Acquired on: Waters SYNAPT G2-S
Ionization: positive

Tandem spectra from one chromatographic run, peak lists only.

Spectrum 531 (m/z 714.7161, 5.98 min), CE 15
|m/z|Relative|
|-----|-----|
|711.5505|51|
|711.4642|100|
|705.9194|71|
|704.1826|71|
|694.3823|54|
|687.8416|95|
|681.8440|47|
|667.5002|81|
|662.9644|45|
|637.3416|57|
|634.8368|43|
|632.5981|55|
|620.3610|77|
|593.0943|89|
|563.7971|48|
|533.9202|57|
|225.0972|43|
|120.0786|55|

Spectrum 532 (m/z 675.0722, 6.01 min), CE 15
|m/z|Relative|
|-----|-----|
|661.8646|56|
|656.0031|49|
|559.9032|81|
|469.1985|68|
|434.1142|56|
|405.2014|91|
|380.6756|69|
|229.1760|52|
|191.1094|53|
|159.9881|65|
|159.0768|67|
|120.0800|57|
|120.0756|49|
|119.0477|47|
|91.0557|49|
|84.0809|100|
|70.0653|65|
|64.9780|70|

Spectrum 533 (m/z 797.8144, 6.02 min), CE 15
|m/z|Relative|
|-----|-----|
|776.7421|94|
|770.6266|65|
|748.9394|100|
|735.1218|54|
|728.3771|65|
|719.4028|96|
|599.3318|78|
|596.3078|76|
|580.8037|50|
|577.3036|68|
|537.9780|74|
|534.7527|60|
|533.2874|51|
|520.2227|68|
|476.2577|60|
|398.2531|52|
|101.0709|52|
|86.0967|64|

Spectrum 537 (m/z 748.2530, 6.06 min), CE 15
|m/z|Relative|
|-----|-----|
|748.2640|40|
|746.2502|43|
|745.3565|46|
|743.3728|59|
|743.2251|37|
|742.4997|54|
|736.6573|50|
|736.0431|82|
|729.2197|55|
|728.2053|38|
|715.2726|46|
|711.3593|52|
|635.5858|40|
|613.8035|40|
|165.1023|39|
|120.0800|41|
|110.0705|100|
|70.0643|40|

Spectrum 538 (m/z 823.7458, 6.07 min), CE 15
|m/z|Relative|
|-----|-----|
|823.7394|67|
|821.9629|72|
|820.2866|81|
|807.3981|100|
|804.3871|82|
|788.8117|53|
|774.1986|61|
|770.4182|64|
|765.6068|54|
|761.6692|52|
|759.0880|66|
|745.8677|69|
|687.8530|73|
|681.9927|66|
|635.0809|68|
|466.2011|56|
|110.0712|60|
|84.0822|65|

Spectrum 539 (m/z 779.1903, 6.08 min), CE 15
|m/z|Relative|
|-----|-----|
|777.3818|73|
|776.4016|91|
|775.7953|69|
|773.0626|81|
|769.8180|78|
|758.1943|91|
|746.9910|67|
|746.6550|61|
|743.0537|76|
|730.3369|63|
|723.3387|64|
|698.5354|79|
|617.7344|58|
|542.7745|60|
|414.4718|100|
|392.7852|66|
|129.1021|61|
|84.0805|81|

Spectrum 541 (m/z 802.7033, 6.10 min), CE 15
|m/z|Relative|
|-----|-----|
|802.7023|100|
|800.9802|28|
|800.6918|30|
|800.1874|58|
|799.7056|46|
|796.9469|28|
|794.0940|25|
|791.4727|27|
|782.2950|38|
|769.3771|45|
|758.3838|22|
|727.5115|30|
|710.4677|22|
|536.2379|22|
|129.1020|24|
|128.1061|22|
|120.0816|73|
|89.8885|35|

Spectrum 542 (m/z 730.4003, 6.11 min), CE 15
|m/z|Relative|
|-----|-----|
|730.3965|100|
|727.2279|34|
|725.5771|30|
|694.2215|28|
|678.3732|21|
|644.0999|22|
|580.6747|20|
|505.2762|30|
|466.0036|24|
|368.1917|22|
|324.7367|21|
|217.1316|25|
|202.9849|44|
|186.1016|26|
|143.1187|29|
|136.0770|28|
|120.0835|28|
|84.0827|27|

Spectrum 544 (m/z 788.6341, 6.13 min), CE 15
|m/z|Relative|
|-----|-----|
|787.0765|59|
|786.5765|44|
|786.3285|55|
|784.9503|57|
|784.7119|61|
|780.9631|69|
|776.6721|43|
|771.7864|62|
|762.4339|100|
|716.5598|67|
|693.2296|35|
|692.9516|37|
|689.8887|48|
|628.6570|44|
|597.9916|37|
|513.2643|35|
|129.1040|43|
|110.0707|74|

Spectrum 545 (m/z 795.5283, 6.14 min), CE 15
|m/z|Relative|
|-----|-----|
|793.9833|54|
|793.9649|99|
|793.8596|100|
|792.7437|42|
|792.4138|43|
|792.0778|55|
|787.4173|60|
|786.1000|35|
|772.3455|60|
|770.3717|35|
|766.9823|37|
|761.1963|49|
|758.2452|71|
|757.7178|35|
|715.8495|54|
|120.0821|36|
|110.0717|77|
|84.0443|51|

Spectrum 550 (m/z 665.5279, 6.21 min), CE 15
|m/z|Relative|
|-----|-----|
|654.0135|36|
|641.1908|76|
|631.7958|98|
|558.2754|42|
|497.1894|62|
|494.8551|40|
|480.2766|42|
|443.5453|94|
|422.1848|42|
|413.7260|41|
|386.2078|39|
|383.7978|48|
|339.8681|37|
|304.1645|39|
|221.1042|39|
|215.1365|44|
|129.1035|55|
|110.0718|100|

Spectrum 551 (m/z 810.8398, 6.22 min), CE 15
|m/z|Relative|
|-----|-----|
|806.9657|63|
|806.7401|46|
|806.2593|51|
|805.9368|59|
|801.6860|92|
|800.4082|45|
|788.0583|49|
|785.3956|49|
|772.2993|60|
|764.8533|45|
|750.6230|54|
|136.0759|61|
|129.1029|99|
|120.0802|100|
|110.0712|80|
|86.0972|65|
|84.0809|54|
|84.0439|46|

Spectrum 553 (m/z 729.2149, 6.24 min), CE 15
|m/z|Relative|
|-----|-----|
|729.2114|75|
|482.2696|76|
|162.8898|42|
|147.1422|43|
|136.9590|46|
|136.0762|92|
|129.1027|100|
|120.0808|96|
|119.0956|43|
|116.9525|52|
|115.9378|41|
|110.0713|100|
|90.0155|47|
|84.0811|50|
|66.0343|46|
|59.8979|38|
|53.9130|52|
|52.9717|46|

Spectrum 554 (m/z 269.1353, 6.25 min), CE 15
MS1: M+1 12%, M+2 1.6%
|m/z|Relative|
|-----|-----|
|269.1370|100|
|209.0512|4|
|209.0447|2|
|184.9391|5|
|180.8927|3|
|162.0540|2|
|158.0201|2|
|157.0376|2|
|154.9785|4|
|139.9155|5|
|135.0529|4|
|135.0123|6|
|119.0835|3|
|114.9848|2|
|109.1010|4|
|105.0713|3|
|84.9590|2|
|67.8851|2|

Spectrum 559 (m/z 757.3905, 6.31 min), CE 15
|m/z|Relative|
|-----|-----|
|332.9062|51|
|301.2707|60|
|182.8072|45|
|168.8058|47|
|132.9197|58|
|129.1021|100|
|120.8542|60|
|120.0813|75|
|110.0712|95|
|105.9581|63|
|105.8858|49|
|105.0423|50|
|86.0961|56|
|84.0805|81|
|81.9441|48|
|78.9339|93|
|69.9269|99|
|56.0306|70|

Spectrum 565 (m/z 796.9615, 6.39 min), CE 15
|m/z|Relative|
|-----|-----|
|278.2300|92|
|252.1059|50|
|222.2205|55|
|152.8879|63|
|133.8438|54|
|129.1028|58|
|117.1229|89|
|110.8594|53|
|110.0715|100|
|102.1063|61|
|90.0477|55|
|83.8898|62|
|80.0608|68|
|72.0753|69|
|70.0066|58|
|66.0229|71|
|66.0008|51|
|50.9894|58|

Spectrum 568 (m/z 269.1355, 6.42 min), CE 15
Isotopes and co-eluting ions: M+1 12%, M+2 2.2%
|m/z|Relative|
|-----|-----|
|229.9161|100|
|213.8464|18|
|213.0578|17|
|200.8544|23|
|197.9422|27|
|195.9295|29|
|189.9438|74|
|189.9396|21|
|187.9492|13|
|184.1079|26|
|173.9211|19|
|169.8706|25|
|165.9778|44|
|159.0787|14|
|155.0849|33|
|148.1142|23|
|135.0143|17|
|95.9681|25|

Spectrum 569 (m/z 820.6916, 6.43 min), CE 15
|m/z|Relative|
|-----|-----|
|816.9689|34|
|815.9155|25|
|805.6407|69|
|804.8844|28|
|803.5704|31|
|790.0826|26|
|758.9070|36|
|741.3943|35|
|734.8711|29|
|706.8478|28|
|651.3692|29|
|500.2554|27|
|264.8153|100|
|159.0922|28|
|129.1037|32|
|110.0713|59|
|84.0801|32|
|70.0667|36|

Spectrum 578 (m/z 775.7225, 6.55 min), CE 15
|m/z|Relative|
|-----|-----|
|765.9009|49|
|747.9876|46|
|746.2330|52|
|740.8752|41|
|739.7119|42|
|727.1449|69|
|684.6544|47|
|680.4991|44|
|635.0906|74|
|590.3456|46|
|461.2345|50|
|331.1494|100|
|253.2111|69|
|130.0498|47|
|129.1013|90|
|120.0788|82|
|110.0705|43|
|86.0970|50|

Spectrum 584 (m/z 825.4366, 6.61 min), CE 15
|m/z|Relative|
|-----|-----|
|820.4316|46|
|798.5148|58|
|797.4366|51|
|775.8985|45|
|763.2154|100|
|752.4034|66|
|740.9148|85|
|735.3857|67|
|596.4913|45|
|410.1139|51|
|297.1537|42|
|258.1490|48|
|258.1433|67|
|213.0864|55|
|169.0963|55|
|130.0502|50|
|129.1021|92|
|86.0969|88|

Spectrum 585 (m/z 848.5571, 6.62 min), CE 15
|m/z|Relative|
|-----|-----|
|846.0999|62|
|844.6251|71|
|844.5017|74|
|842.2051|68|
|840.3434|53|
|833.4758|91|
|830.7971|66|
|824.0764|70|
|815.6315|52|
|810.7358|51|
|810.6797|69|
|809.4280|53|
|804.7970|81|
|742.3906|58|
|159.0906|60|
|154.1279|95|
|129.1023|100|
|120.0816|61|

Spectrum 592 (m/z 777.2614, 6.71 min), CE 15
|m/z|Relative|
|-----|-----|
|773.9907|42|
|770.8391|64|
|770.4204|74|
|766.0266|43|
|758.6485|63|
|752.8071|66|
|742.9592|47|
|738.1155|49|
|721.5830|41|
|717.0430|66|
|159.0918|66|
|136.0760|54|
|129.1022|100|
|120.0810|43|
|86.0962|72|
|84.0812|88|
|84.0442|76|
|70.0648|43|

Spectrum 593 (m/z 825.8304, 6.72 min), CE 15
|m/z|Relative|
|-----|-----|
|810.5116|52|
|807.1053|48|
|805.4203|91|
|803.6786|60|
|803.1827|58|
|803.1055|54|
|798.4049|69|
|794.4332|71|
|793.9960|73|
|753.3896|52|
|737.5624|58|
|237.7640|100|
|136.0745|51|
|129.1024|51|
|110.0716|49|
|86.0961|52|
|84.0807|55|
|84.0445|77|

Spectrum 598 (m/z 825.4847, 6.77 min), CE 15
|m/z|Relative|
|-----|-----|
|820.5217|54|
|818.1566|100|
|801.9144|90|
|800.6379|57|
|798.7175|63|
|798.3436|63|
|793.0110|60|
|791.0427|51|
|790.6449|63|
|786.6261|56|
|773.7970|69|
|755.3898|45|
|729.7527|70|
|208.9306|79|
|129.1021|99|
|120.0809|59|
|86.0966|50|
|84.0811|92|

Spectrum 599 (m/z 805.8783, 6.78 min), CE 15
|m/z|Relative|
|-----|-----|
|798.7374|51|
|792.6017|47|
|782.6392|100|
|769.5900|70|
|763.6395|62|
|755.1248|58|
|754.8567|52|
|745.9012|63|
|742.3920|56|
|736.9968|68|
|735.3510|58|
|512.7706|46|
|484.9984|44|
|241.0797|52|
|228.1373|47|
|159.0910|58|
|129.1029|63|
|86.0973|48|

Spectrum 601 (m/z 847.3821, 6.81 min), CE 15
|m/z|Relative|
|-----|-----|
|845.6738|45|
|845.5831|60|
|821.4167|91|
|816.2748|48|
|814.0350|100|
|813.8443|55|
|804.0473|55|
|802.4738|46|
|790.7639|45|
|784.8158|50|
|129.1028|56|
|120.0808|42|
|110.9882|54|
|86.0964|68|
|84.0806|49|
|84.0448|46|
|80.0080|57|
|76.0541|43|

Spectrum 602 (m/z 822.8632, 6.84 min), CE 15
|m/z|Relative|
|-----|-----|
|817.2733|51|
|811.1469|69|
|806.6729|100|
|803.3270|51|
|801.3158|68|
|799.3393|44|
|799.1655|55|
|796.2628|77|
|794.3474|56|
|783.8646|60|
|774.1367|59|
|773.6194|50|
|694.1042|43|
|130.0495|41|
|129.1023|52|
|86.0962|65|
|84.0812|58|
|84.0447|54|

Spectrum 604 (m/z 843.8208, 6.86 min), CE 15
|m/z|Relative|
|-----|-----|
|841.3676|77|
|841.2410|62|
|839.4584|52|
|838.2961|100|
|826.1238|63|
|816.8223|74|
|813.0741|58|
|812.5952|47|
|810.5355|94|
|810.1198|52|
|805.8384|85|
|803.0483|93|
|785.4272|55|
|734.9563|81|
|734.5359|48|
|704.1450|53|
|129.1020|72|
|84.0812|55|

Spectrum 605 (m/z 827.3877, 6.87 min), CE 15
|m/z|Relative|
|-----|-----|
|824.7863|68|
|806.5414|90|
|800.9645|50|
|800.0452|50|
|789.8572|49|
|788.0629|48|
|779.3174|51|
|774.4766|66|
|774.0812|58|
|769.7147|55|
|767.2537|58|
|765.5917|58|
|764.1041|70|
|756.9652|62|
|654.0712|52|
|84.0807|100|
|84.0449|51|
|70.0644|69|

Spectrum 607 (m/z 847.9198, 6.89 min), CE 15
|m/z|Relative|
|-----|-----|
|845.5051|63|
|843.3526|48|
|837.9349|100|
|837.3105|56|
|836.9227|73|
|834.1999|69|
|832.7972|53|
|824.3898|96|
|820.9363|67|
|820.8186|47|
|782.1970|46|
|759.2868|69|
|142.9523|89|
|141.0784|47|
|129.1024|66|
|120.0815|54|
|110.0707|42|
|84.0808|47|

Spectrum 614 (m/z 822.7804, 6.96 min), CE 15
|m/z|Relative|
|-----|-----|
|818.6807|100|
|816.1529|51|
|811.7681|68|
|809.7152|61|
|809.2827|65|
|802.5762|70|
|800.3893|65|
|799.0295|66|
|782.4056|48|
|771.3917|57|
|750.8951|51|
|708.2875|61|
|655.3471|50|
|187.1448|66|
|129.1043|64|
|110.0699|54|
|86.0965|58|
|84.0814|76|

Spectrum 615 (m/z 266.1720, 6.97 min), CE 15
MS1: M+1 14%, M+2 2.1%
|m/z|Relative|
|-----|-----|
|245.7212|9|
|237.0560|7|
|223.1500|8|
|220.1067|11|
|198.0880|10|
|186.1106|8|
|183.0479|9|
|166.0676|17|
|158.8861|7|
|156.8923|34|
|148.8620|7|
|147.1157|11|
|143.8601|10|
|140.8691|9|
|139.1855|100|
|124.8999|9|
|122.9737|8|
|77.0385|12|

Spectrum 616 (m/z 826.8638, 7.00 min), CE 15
|m/z|Relative|
|-----|-----|
|809.2598|80|
|800.6470|85|
|797.5786|77|
|785.3997|61|
|770.5242|58|
|757.3826|100|
|703.6855|61|
|692.6768|66|
|683.3381|100|
|675.2874|78|
|672.6783|64|
|669.5385|62|
|659.5743|75|
|624.8400|64|
|605.3387|61|
|86.0973|83|
|84.0428|76|
|70.0653|65|

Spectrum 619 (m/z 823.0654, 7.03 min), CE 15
|m/z|Relative|
|-----|-----|
|821.4915|57|
|820.9562|100|
|820.6171|67|
|815.2665|79|
|813.6246|68|
|813.4004|60|
|812.4927|69|
|804.4266|55|
|790.2784|80|
|783.4026|52|
|764.2336|69|
|707.2290|50|
|302.0832|70|
|129.1028|72|
|90.0786|56|
|86.0964|48|
|84.0808|49|
|70.9229|48|

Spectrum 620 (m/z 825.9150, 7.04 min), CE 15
|m/z|Relative|
|-----|-----|
|820.3060|55|
|819.0197|100|
|807.0997|53|
|805.7850|99|
|801.6636|67|
|800.7966|54|
|794.9164|58|
|794.2961|98|
|787.2253|53|
|776.8524|54|
|762.1495|73|
|760.5063|65|
|739.4435|72|
|630.3369|53|
|495.1847|53|
|197.8378|77|
|120.0805|84|
|84.0807|78|

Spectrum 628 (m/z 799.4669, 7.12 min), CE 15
|m/z|Relative|
|-----|-----|
|791.3304|39|
|787.9142|100|
|787.2698|40|
|784.0829|45|
|783.4927|43|
|779.6924|27|
|775.5607|27|
|746.8526|46|
|744.8067|46|
|735.7087|34|
|732.2897|41|
|704.5431|42|
|694.4274|33|
|693.1237|35|
|688.8273|70|
|587.0420|48|
|239.1485|41|
|120.0803|36|

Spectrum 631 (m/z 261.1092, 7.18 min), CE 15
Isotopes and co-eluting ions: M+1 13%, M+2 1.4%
|m/z|Relative|
|-----|-----|
|254.8181|99|
|164.0998|67|
|140.1403|62|
|135.9821|46|
|134.8824|43|
|129.9539|40|
|116.0674|41|
|100.1271|51|
|97.0039|39|
|88.1227|51|
|79.0969|100|
|77.9867|60|
|73.9549|49|
|69.0996|48|
|66.9909|37|
|59.0624|48|
|58.0353|54|
|51.0745|48|

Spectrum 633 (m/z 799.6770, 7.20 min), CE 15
|m/z|Relative|
|-----|-----|
|791.9530|75|
|787.2572|100|
|785.8753|75|
|783.4009|78|
|772.5273|65|
|766.9474|77|
|764.7289|62|
|726.4666|58|
|713.5419|77|
|703.8763|64|
|687.1190|73|
|682.9372|92|
|420.8423|60|
|240.1319|59|
|239.1501|60|
|209.0917|61|
|129.1012|65|
|115.0862|76|

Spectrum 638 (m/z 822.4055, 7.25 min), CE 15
|m/z|Relative|
|-----|-----|
|820.6322|67|
|818.1584|54|
|808.3021|50|
|798.7671|93|
|787.5719|54|
|785.9064|50|
|782.3207|100|
|770.3890|49|
|770.3599|92|
|768.7626|80|
|755.8259|56|
|745.6483|95|
|739.2410|92|
|701.3344|54|
|167.1188|51|
|129.1011|63|
|84.0812|70|
|84.0443|63|

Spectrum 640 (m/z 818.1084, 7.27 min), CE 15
|m/z|Relative|
|-----|-----|
|811.6953|49|
|810.5773|81|
|769.9741|58|
|766.9634|63|
|750.5562|45|
|740.3791|73|
|737.1965|58|
|733.1732|45|
|715.1994|100|
|691.8661|83|
|662.3557|41|
|629.3316|42|
|605.2672|51|
|539.7640|53|
|513.8179|58|
|504.2563|40|
|465.8555|42|
|358.3229|53|

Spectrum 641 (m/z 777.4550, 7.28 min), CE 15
|m/z|Relative|
|-----|-----|
|772.9221|90|
|764.9944|65|
|763.1766|56|
|746.8906|67|
|746.6707|52|
|734.7816|100|
|709.0899|48|
|708.3607|69|
|681.7592|61|
|679.5546|58|
|662.7741|59|
|644.4244|65|
|607.7965|48|
|553.3088|44|
|251.0524|49|
|248.7909|66|
|120.0812|71|
|84.0444|48|

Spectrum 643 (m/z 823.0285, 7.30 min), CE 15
|m/z|Relative|
|-----|-----|
|820.9330|100|
|820.6169|39|
|818.5818|100|
|815.3643|51|
|808.6339|40|
|797.8783|74|
|796.7677|92|
|768.7391|46|
|760.9885|53|
|744.4133|36|
|733.1586|38|
|732.7773|48|
|731.4043|40|
|135.9957|38|
|103.9519|63|
|97.9361|48|
|86.0822|63|
|70.9703|38|

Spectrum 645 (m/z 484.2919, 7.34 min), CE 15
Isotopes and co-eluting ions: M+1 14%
|m/z|Relative|
|-----|-----|
|484.2913|100|
|472.2606|2|
|466.3155|1|
|456.2752|2|
|454.5285|3|
|446.7691|3|
|398.2162|2|
|368.0148|1|
|352.8329|1|
|345.1053|1|
|292.8997|1|
|284.7958|1|
|247.1925|1|
|213.0020|1|
|199.0891|1|
|184.0753|1|
|175.9683|1|
|134.0891|1|

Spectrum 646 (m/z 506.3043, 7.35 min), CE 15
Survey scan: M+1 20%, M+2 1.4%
|m/z|Relative|
|-----|-----|
|506.3033|100|
|501.4518|5|
|490.7829|1|
|470.2125|1|
|446.1409|1|
|421.7768|1|
|415.0889|2|
|414.2410|2|
|404.0931|2|
|387.8558|1|
|349.1813|1|
|326.3380|1|
|320.7954|2|
|311.7405|2|
|286.8423|1|
|286.0488|1|
|130.0862|2|
|58.0415|2|

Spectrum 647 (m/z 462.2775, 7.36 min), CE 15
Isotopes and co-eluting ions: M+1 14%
|m/z|Relative|
|-----|-----|
|462.2764|100|
|454.2631|4|
|449.1792|4|
|434.4703|4|
|411.4170|5|
|354.6855|4|
|319.7528|4|
|288.1289|4|
|279.9448|7|
|276.7867|5|
|240.1857|4|
|227.1790|4|
|188.1043|4|
|186.0227|3|
|185.1325|5|
|137.9689|5|
|124.0839|6|
|85.1034|3|

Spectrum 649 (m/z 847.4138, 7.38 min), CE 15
|m/z|Relative|
|-----|-----|
|843.0667|19|
|842.3491|19|
|840.7936|64|
|837.7309|20|
|836.8445|29|
|831.0854|100|
|825.8893|30|
|809.1999|26|
|800.8438|63|
|778.9038|32|
|770.9553|22|
|766.6040|18|
|726.5081|27|
|105.8955|28|
|86.0964|20|
|76.0024|18|
|69.0029|28|
|67.9149|20|

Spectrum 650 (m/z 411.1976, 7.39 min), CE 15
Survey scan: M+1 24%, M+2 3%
|m/z|Relative|
|-----|-----|
|411.1979|100|
|345.0738|9|
|316.2931|39|
|304.8168|7|
|294.8604|10|
|291.3412|30|
|284.1511|7|
|275.8533|7|
|258.8148|11|
|257.9812|10|
|226.9138|7|
|183.0654|8|
|183.0600|7|
|163.9487|13|
|155.0836|7|
|143.0723|7|
|135.1455|7|
|103.0284|13|

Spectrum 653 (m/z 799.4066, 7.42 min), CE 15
|m/z|Relative|
|-----|-----|
|796.1244|39|
|771.0862|42|
|769.5093|95|
|769.4755|48|
|762.0181|45|
|720.1309|99|
|718.8824|92|
|711.9957|100|
|675.8126|41|
|674.0405|39|
|646.3601|49|
|638.8900|39|
|551.2999|86|
|132.0821|39|
|129.0998|44|
|110.0709|38|
|86.0965|59|
|84.0434|40|

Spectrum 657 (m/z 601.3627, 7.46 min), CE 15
|m/z|Relative|
|-----|-----|
|601.3649|100|
|598.5787|1|
|580.6514|1|
|535.3238|1|
|533.7424|1|
|515.3594|1|
|459.0618|1|
|458.2476|1|
|448.4173|1|
|440.4857|1|
|434.1852|1|
|370.3933|1|
|357.1718|1|
|295.8919|1|
|271.1533|1|
|146.0495|1|
|110.0732|1|
|104.1069|1|

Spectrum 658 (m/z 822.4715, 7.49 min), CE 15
|m/z|Relative|
|-----|-----|
|816.0315|56|
|815.7831|88|
|814.0130|53|
|813.7821|77|
|802.4324|62|
|792.8083|89|
|772.8765|51|
|708.1994|100|
|682.3605|56|
|609.0060|80|
|540.2165|62|
|444.2879|54|
|413.9272|56|
|341.7019|56|
|226.1176|64|
|143.1194|68|
|120.0803|64|
|84.0801|51|

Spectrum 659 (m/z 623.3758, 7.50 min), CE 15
|m/z|Relative|
|-----|-----|
|623.3781|100|
|598.5701|1|
|593.4740|1|
|557.3416|1|
|556.3307|2|
|553.7786|1|
|522.2625|1|
|511.0933|1|
|505.2281|1|
|469.6909|1|
|446.7274|1|
|436.1700|1|
|434.2204|2|
|422.0639|1|
|408.2405|1|
|381.1777|1|
|377.4293|1|
|366.0496|2|

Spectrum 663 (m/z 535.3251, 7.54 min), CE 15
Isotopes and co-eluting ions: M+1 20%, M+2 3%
|m/z|Relative|
|-----|-----|
|535.3252|100|
|531.4331|6|
|519.3259|4|
|518.3267|22|
|518.3136|6|
|515.9449|3|
|513.9462|3|
|508.1132|3|
|506.9593|5|
|501.3161|5|
|478.2939|5|
|473.3265|4|
|408.1929|3|
|300.1912|4|
|184.0735|30|
|134.0873|4|
|104.1061|5|
|86.0952|6|

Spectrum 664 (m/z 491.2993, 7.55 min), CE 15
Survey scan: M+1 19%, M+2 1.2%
|m/z|Relative|
|-----|-----|
|491.2978|100|
|469.7811|4|
|467.7262|2|
|457.2839|2|
|421.1662|1|
|383.2735|1|
|378.7667|1|
|377.7069|1|
|344.7047|3|
|316.8304|2|
|297.7570|1|
|275.1064|2|
|240.1687|1|
|184.8917|1|
|133.1061|2|
|117.1102|2|
|84.8908|2|
|73.0310|2|

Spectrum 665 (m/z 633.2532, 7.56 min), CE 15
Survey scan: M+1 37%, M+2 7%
|m/z|Relative|
|-----|-----|
|614.1443|41|
|614.0231|68|
|606.3621|75|
|601.3691|72|
|550.4973|37|
|516.6035|33|
|513.2033|100|
|491.5780|57|
|396.9331|33|
|336.1421|31|
|336.1106|43|
|316.1871|31|
|316.0035|52|
|269.1332|49|
|269.0973|51|
|239.1232|55|
|148.0753|32|
|86.9705|32|

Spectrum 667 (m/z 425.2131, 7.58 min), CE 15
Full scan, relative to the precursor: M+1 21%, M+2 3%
|m/z|Relative|
|-----|-----|
|425.2132|100|
|373.0191|1|
|340.7567|1|
|297.1673|1|
|268.2443|1|
|257.1753|1|
|185.8915|1|
|184.7758|2|
|162.8694|1|
|157.8850|1|
|113.8688|1|
|94.0307|1|
|84.0519|1|
|83.9268|1|
|76.0028|1|
|66.0664|1|
|56.9195|1|
|53.0408|1|

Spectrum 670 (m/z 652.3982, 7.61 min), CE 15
|m/z|Relative|
|-----|-----|
|652.4001|100|
|638.2779|1|
|628.2084|1|
|621.4109|1|
|614.1835|1|
|609.0229|1|
|598.6980|1|
|583.9872|2|
|565.3266|2|
|534.3243|2|
|525.6006|1|
|502.4972|1|
|454.7686|1|
|401.4953|1|
|299.1790|1|
|171.1078|1|
|164.9211|1|
|82.0940|1|

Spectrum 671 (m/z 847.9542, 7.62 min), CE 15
|m/z|Relative|
|-----|-----|
|842.7082|36|
|834.8907|100|
|832.6630|93|
|823.9298|71|
|806.4128|38|
|798.1810|42|
|788.1424|30|
|765.2730|33|
|754.3914|49|
|744.7423|30|
|739.9543|41|
|726.1193|54|
|689.3238|30|
|674.0283|31|
|654.7640|41|
|443.9064|32|
|323.1534|34|
|84.0803|46|

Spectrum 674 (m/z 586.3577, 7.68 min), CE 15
|m/z|Relative|
|-----|-----|
|586.3578|100|
|579.6808|1|
|577.3304|1|
|555.7688|2|
|528.3095|1|
|502.7749|2|
|493.2679|1|
|401.8642|2|
|363.1109|1|
|336.2749|1|
|322.1298|2|
|235.0268|2|
|224.1665|1|
|224.0954|1|
|219.1075|1|
|194.2311|7|
|184.0715|3|
|175.1902|2|

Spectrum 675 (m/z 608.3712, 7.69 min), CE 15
|m/z|Relative|
|-----|-----|
|608.3721|100|
|591.2217|3|
|588.3687|2|
|588.2733|2|
|548.9107|2|
|536.8029|2|
|535.7976|2|
|528.9767|2|
|487.8473|2|
|468.4765|4|
|456.0963|2|
|393.2187|2|
|364.1236|2|
|362.2043|2|
|217.1082|3|
|216.7923|4|
|133.0892|2|
|128.0641|2|

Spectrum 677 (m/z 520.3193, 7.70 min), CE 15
|m/z|Relative|
|-----|-----|
|520.3196|100|
|518.6313|2|
|505.9705|3|
|484.7903|1|
|473.7628|2|
|418.7389|4|
|397.4159|2|
|393.9427|1|
|357.1118|2|
|352.2602|3|
|269.1812|2|
|253.1213|1|
|237.0824|2|
|233.0571|1|
|182.1040|1|
|165.0917|2|
|160.0570|1|
|98.9849|1|

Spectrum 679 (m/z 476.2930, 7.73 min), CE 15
|m/z|Relative|
|-----|-----|
|476.2944|100|
|260.2291|15|
|215.9417|10|
|206.2121|20|
|146.0316|20|
|134.0132|11|
|120.9968|12|
|118.0604|22|
|103.0004|18|
|89.9104|10|
|82.8809|12|
|79.8970|11|
|75.9583|10|
|72.0723|17|
|69.0488|40|
|58.0714|11|
|55.9403|11|
|53.8974|25|

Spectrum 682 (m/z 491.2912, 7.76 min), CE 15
|m/z|Relative|
|-----|-----|
|491.2900|100|
|483.7913|10|
|477.1906|4|
|435.3990|6|
|410.9928|5|
|375.9154|6|
|368.6806|6|
|359.1692|9|
|352.1956|5|
|351.0786|4|
|333.1751|4|
|307.0457|10|
|304.2742|7|
|281.1049|4|
|257.1346|6|
|189.0940|5|
|163.1103|8|
|160.9738|4|

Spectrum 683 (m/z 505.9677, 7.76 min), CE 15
|m/z|Relative|
|-----|-----|
|505.9652|100|
|484.2726|11|
|465.9773|13|
|462.2795|13|
|451.4049|13|
|447.2933|29|
|435.4799|17|
|433.9508|29|
|415.2220|13|
|326.9308|16|
|308.7574|13|
|303.1723|12|
|274.6976|24|
|271.1580|13|
|259.1497|13|
|233.0318|11|
|155.9118|11|
|129.0701|11|

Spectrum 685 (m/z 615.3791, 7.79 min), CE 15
|m/z|Relative|
|-----|-----|
|615.3792|100|
|559.1685|4|
|558.1627|11|
|557.1715|8|
|557.1572|25|
|508.2984|2|
|499.1580|4|
|499.1481|2|
|498.1482|14|
|497.1371|2|
|403.8157|2|
|243.7368|2|
|185.8765|2|
|143.8320|5|
|101.1236|3|
|88.9353|4|
|76.1083|2|
|74.9930|2|

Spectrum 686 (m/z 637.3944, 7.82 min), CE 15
|m/z|Relative|
|-----|-----|
|637.3951|100|
|628.7230|1|
|618.6964|1|
|602.8990|1|
|598.8417|1|
|597.7271|1|
|572.3492|1|
|562.2747|1|
|560.1702|1|
|557.3282|2|
|548.6959|1|
|502.9859|1|
|493.5779|1|
|480.3183|1|
|429.0973|1|
|398.0527|1|
|129.1007|1|
|66.9985|1|

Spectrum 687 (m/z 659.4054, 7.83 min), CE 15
|m/z|Relative|
|-----|-----|
|659.4104|100|
|659.3961|78|
|655.0702|5|
|628.6931|4|
|618.1763|13|
|617.1739|27|
|559.1611|5|
|558.1673|5|
|498.0669|6|
|489.1622|4|
|470.2788|5|
|420.1315|6|
|386.3001|5|
|358.6851|5|
|243.9566|7|
|218.0215|4|
|153.0677|4|
|101.0969|4|

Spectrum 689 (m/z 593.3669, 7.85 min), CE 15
|m/z|Relative|
|-----|-----|
|593.3682|100|
|587.9931|1|
|583.3453|2|
|570.8449|1|
|567.1254|1|
|564.3381|1|
|547.0866|1|
|546.3151|1|
|526.8188|1|
|522.0593|1|
|513.7479|1|
|506.3335|2|
|364.1527|1|
|344.2068|1|
|297.9215|4|
|221.9791|2|
|207.1162|1|
|196.0795|1|

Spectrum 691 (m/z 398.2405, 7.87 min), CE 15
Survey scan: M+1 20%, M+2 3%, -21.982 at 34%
|m/z|Relative|
|-----|-----|
|398.2399|100|

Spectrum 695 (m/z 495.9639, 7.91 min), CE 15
|m/z|Relative|
|-----|-----|
|495.9662|100|
|481.1130|4|
|467.9283|6|
|459.8438|6|
|452.2875|3|
|451.5412|3|
|442.2370|4|
|415.7834|5|
|391.2363|5|
|358.1679|4|
|357.1913|4|
|336.0424|7|
|301.2899|7|
|286.7577|8|
|213.0712|5|
|205.0193|5|
|153.0487|4|
|147.0999|3|

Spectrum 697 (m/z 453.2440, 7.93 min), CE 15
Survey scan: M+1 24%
|m/z|Relative|
|-----|-----|
|453.2443|100|
|413.2689|1|
|413.0429|2|
|346.3119|1|
|339.1263|1|
|272.9714|2|
|245.3102|2|
|186.8889|1|
|134.1338|4|
|120.0493|1|
|110.1276|2|
|96.0522|3|
|94.9371|3|
|82.8742|2|
|71.0844|3|
|70.8805|2|
|60.8980|4|
|53.0347|1|

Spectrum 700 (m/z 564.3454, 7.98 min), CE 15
|m/z|Relative|
|-----|-----|
|564.3459|100|
|544.9940|1|
|544.4784|1|
|544.3119|1|
|539.9927|1|
|511.3024|1|
|485.4026|1|
|426.2387|1|
|409.4615|1|
|407.7798|1|
|398.7936|1|
|364.7212|1|
|350.9681|1|
|341.2990|1|
|327.7303|1|
|261.1513|1|
|249.2995|1|
|133.0838|1|

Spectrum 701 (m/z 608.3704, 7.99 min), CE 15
|m/z|Relative|
|-----|-----|
|608.3718|100|
|608.3618|37|
|590.2626|2|
|589.0184|1|
|588.6952|3|
|582.2759|2|
|577.8612|1|
|572.9648|2|
|549.0811|2|
|542.3264|1|
|542.3145|2|
|524.6348|1|
|468.8351|2|
|336.1466|2|
|307.9013|1|
|152.0620|2|
|133.0887|2|
|57.9705|2|

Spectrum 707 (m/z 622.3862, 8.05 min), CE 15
|m/z|Relative|
|-----|-----|
|622.3896|100|
|610.8772|4|
|603.3575|4|
|599.3633|3|
|592.3575|5|
|578.0783|8|
|570.0126|3|
|570.0021|3|
|565.6645|4|
|511.7946|5|
|452.9705|5|
|426.2181|3|
|357.2261|3|
|346.1902|4|
|344.2023|4|
|161.1177|5|
|133.0874|5|
|89.0585|9|

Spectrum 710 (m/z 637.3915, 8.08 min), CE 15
|m/z|Relative|
|-----|-----|
|637.7222|4|
|637.6893|1|
|637.6177|1|
|637.3927|100|
|637.3524|1|
|637.3322|1|
|636.7105|1|
